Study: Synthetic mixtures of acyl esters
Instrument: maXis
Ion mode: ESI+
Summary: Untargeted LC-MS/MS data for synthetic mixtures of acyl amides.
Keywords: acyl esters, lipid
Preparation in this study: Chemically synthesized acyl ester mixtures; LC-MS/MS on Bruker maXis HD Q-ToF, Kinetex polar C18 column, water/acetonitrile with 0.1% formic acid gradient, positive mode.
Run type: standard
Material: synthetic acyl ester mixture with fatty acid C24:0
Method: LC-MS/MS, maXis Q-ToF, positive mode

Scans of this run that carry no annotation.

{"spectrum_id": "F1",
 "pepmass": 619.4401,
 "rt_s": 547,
 "mz_array": [540.000,617.423,619.440],
 "intensity_array": [0.04,0.06,1.00]}

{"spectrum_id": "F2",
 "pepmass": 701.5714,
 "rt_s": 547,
 "mz_array": [181.080,377.267,378.267,517.422,518.428,701.572],
 "intensity_array": [0.05,0.25,0.10,0.17,0.05,1.00]}

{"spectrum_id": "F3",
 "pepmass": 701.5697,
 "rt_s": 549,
 "mz_array": [195.098,253.103,377.255,447.345,461.357,489.386,503.407,517.418,701.567],
 "intensity_array": [0.03,0.03,0.03,0.05,0.05,0.03,0.02,0.06,1.00]}

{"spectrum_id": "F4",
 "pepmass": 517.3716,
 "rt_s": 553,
 "mz_array": [181.084,515.360,517.371],
 "intensity_array": [0.04,0.11,1.00]}

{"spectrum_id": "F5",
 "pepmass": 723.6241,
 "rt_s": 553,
 "mz_array": [383.299,385.303,386.309,387.307,685.429,721.490,723.627],
 "intensity_array": [0.05,0.39,0.10,0.05,0.05,0.14,1.00]}

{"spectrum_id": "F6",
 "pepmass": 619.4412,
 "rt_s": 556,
 "mz_array": [211.100,355.258,617.427,617.469,619.438],
 "intensity_array": [0.05,0.09,0.09,0.06,1.00]}

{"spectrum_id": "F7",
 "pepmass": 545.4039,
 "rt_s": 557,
 "mz_array": [195.095,543.393,545.400],
 "intensity_array": [0.04,0.05,1.00]}

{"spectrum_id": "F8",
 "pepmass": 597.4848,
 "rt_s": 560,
 "mz_array": [229.119,329.243,413.336,414.340,415.347],
 "intensity_array": [0.13,0.09,1.00,0.30,0.05]}

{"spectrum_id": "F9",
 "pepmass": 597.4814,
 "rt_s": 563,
 "mz_array": [177.086,181.082,197.076,229.121,237.104,279.117,413.335,414.342,415.340,595.386,597.485],
 "intensity_array": [0.05,0.05,0.05,0.11,0.06,0.04,1.00,0.36,0.08,0.04,0.24]}

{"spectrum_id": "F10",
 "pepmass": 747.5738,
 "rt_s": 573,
 "mz_array": [251.124,265.141,379.206,619.496,620.491,747.576],
 "intensity_array": [0.10,0.15,0.07,0.06,0.06,1.00]}

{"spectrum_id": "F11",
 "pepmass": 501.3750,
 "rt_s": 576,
 "mz_array": [499.355,501.376],
 "intensity_array": [0.04,1.00]}

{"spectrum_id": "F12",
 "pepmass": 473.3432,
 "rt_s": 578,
 "mz_array": [197.077,471.281,471.331,471.370,473.346],
 "intensity_array": [0.06,0.05,0.05,0.04,1.00]}

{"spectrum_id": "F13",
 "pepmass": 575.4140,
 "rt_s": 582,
 "mz_array": [517.311,573.347,573.405,575.409],
 "intensity_array": [0.04,0.03,0.05,1.00]}

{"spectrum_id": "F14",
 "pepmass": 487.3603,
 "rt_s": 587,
 "mz_array": [485.344,487.360],
 "intensity_array": [0.03,1.00]}

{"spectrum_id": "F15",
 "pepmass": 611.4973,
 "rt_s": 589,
 "mz_array": [243.133,413.335,414.338,415.344,611.499],
 "intensity_array": [0.10,1.00,0.18,0.04,0.20]}

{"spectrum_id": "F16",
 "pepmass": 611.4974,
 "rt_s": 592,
 "mz_array": [243.132,413.335,414.337,611.497],
 "intensity_array": [0.07,1.00,0.28,0.20]}

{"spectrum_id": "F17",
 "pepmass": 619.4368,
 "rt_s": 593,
 "mz_array": [285.182,616.537,617.542,619.436],
 "intensity_array": [0.04,0.27,0.10,1.00]}

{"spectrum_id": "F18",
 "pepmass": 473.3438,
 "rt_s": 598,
 "mz_array": [197.076,471.331,473.342],
 "intensity_array": [0.05,0.06,1.00]}

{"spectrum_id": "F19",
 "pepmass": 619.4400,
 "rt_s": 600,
 "mz_array": [573.379,617.428,617.522,619.435],
 "intensity_array": [0.04,0.09,0.05,1.00]}

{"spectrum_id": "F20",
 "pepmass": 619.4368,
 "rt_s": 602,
 "mz_array": [237.122,295.151,539.999,617.431,619.438],
 "intensity_array": [0.04,0.05,0.04,0.05,1.00]}

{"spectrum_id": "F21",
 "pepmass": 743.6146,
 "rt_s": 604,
 "mz_array": [741.680,743.616],
 "intensity_array": [0.03,1.00]}

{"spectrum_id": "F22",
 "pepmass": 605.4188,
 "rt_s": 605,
 "mz_array": [603.399,605.422],
 "intensity_array": [0.11,1.00]}

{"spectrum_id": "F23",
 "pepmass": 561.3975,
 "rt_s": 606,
 "mz_array": [277.138,559.381,561.397],
 "intensity_array": [0.05,0.10,1.00]}

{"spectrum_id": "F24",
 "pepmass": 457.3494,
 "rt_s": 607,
 "mz_array": [209.078,457.349],
 "intensity_array": [0.05,1.00]}

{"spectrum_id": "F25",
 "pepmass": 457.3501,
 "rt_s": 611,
 "mz_array": [267.117,457.349],
 "intensity_array": [0.05,1.00]}

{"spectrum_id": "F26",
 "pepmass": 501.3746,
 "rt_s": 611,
 "mz_array": [239.091,295.151,401.324,499.360,501.375],
 "intensity_array": [0.04,0.04,0.04,0.06,1.00]}

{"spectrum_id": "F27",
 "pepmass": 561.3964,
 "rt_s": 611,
 "mz_array": [195.100,223.092,237.110,559.374,561.397],
 "intensity_array": [0.06,0.08,0.05,0.10,1.00]}

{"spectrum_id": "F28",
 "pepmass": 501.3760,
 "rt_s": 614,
 "mz_array": [179.069,193.079,197.076,209.079,255.120,499.371,501.375],
 "intensity_array": [0.05,0.05,0.07,0.04,0.04,0.06,1.00]}

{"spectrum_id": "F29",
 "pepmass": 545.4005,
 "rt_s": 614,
 "mz_array": [543.402,545.401],
 "intensity_array": [0.05,1.00]}

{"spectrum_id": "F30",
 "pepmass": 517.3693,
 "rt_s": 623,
 "mz_array": [197.078,311.147,515.355,517.370],
 "intensity_array": [0.05,0.04,0.09,1.00]}

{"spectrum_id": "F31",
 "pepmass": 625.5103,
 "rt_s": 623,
 "mz_array": [257.148,357.271,413.335,414.337,415.340,625.516],
 "intensity_array": [0.13,0.06,1.00,0.32,0.05,0.25]}

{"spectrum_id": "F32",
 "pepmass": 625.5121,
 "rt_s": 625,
 "mz_array": [257.147,258.151,413.334,414.336,625.512],
 "intensity_array": [0.10,0.05,1.00,0.26,0.20]}

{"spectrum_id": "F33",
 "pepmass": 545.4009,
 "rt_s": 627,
 "mz_array": [545.401],
 "intensity_array": [1.00]}

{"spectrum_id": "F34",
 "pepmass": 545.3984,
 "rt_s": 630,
 "mz_array": [181.083,543.317,543.388,543.442,545.402],
 "intensity_array": [0.08,0.07,0.08,0.05,1.00]}

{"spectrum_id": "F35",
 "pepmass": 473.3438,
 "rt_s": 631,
 "mz_array": [471.327,473.344],
 "intensity_array": [0.05,1.00]}

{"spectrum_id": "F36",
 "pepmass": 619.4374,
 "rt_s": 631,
 "mz_array": [617.432,619.438],
 "intensity_array": [0.05,1.00]}

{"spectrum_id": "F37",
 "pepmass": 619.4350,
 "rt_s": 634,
 "mz_array": [209.076,558.018,617.372,619.437],
 "intensity_array": [0.04,0.07,0.05,1.00]}

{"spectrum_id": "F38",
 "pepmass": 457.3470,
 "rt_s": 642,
 "mz_array": [275.111,457.350],
 "intensity_array": [0.05,1.00]}

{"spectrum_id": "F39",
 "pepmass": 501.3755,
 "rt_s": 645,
 "mz_array": [295.151,499.359,501.377],
 "intensity_array": [0.07,0.05,1.00]}

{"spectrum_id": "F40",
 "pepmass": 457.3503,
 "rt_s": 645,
 "mz_array": [255.117,457.347],
 "intensity_array": [0.05,1.00]}

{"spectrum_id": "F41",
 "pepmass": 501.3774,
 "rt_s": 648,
 "mz_array": [195.102,499.359,501.376],
 "intensity_array": [0.05,0.05,1.00]}

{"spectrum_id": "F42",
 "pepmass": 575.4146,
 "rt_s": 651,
 "mz_array": [195.095,573.484,575.413],
 "intensity_array": [0.03,0.03,1.00]}

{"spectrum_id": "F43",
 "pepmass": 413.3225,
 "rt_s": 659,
 "mz_array": [181.083,209.074,251.087,413.323],
 "intensity_array": [0.06,0.06,0.05,1.00]}

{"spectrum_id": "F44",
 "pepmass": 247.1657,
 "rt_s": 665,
 "mz_array": [148.085,149.088,165.113,167.994,189.112],
 "intensity_array": [1.00,0.09,0.37,0.06,0.13]}
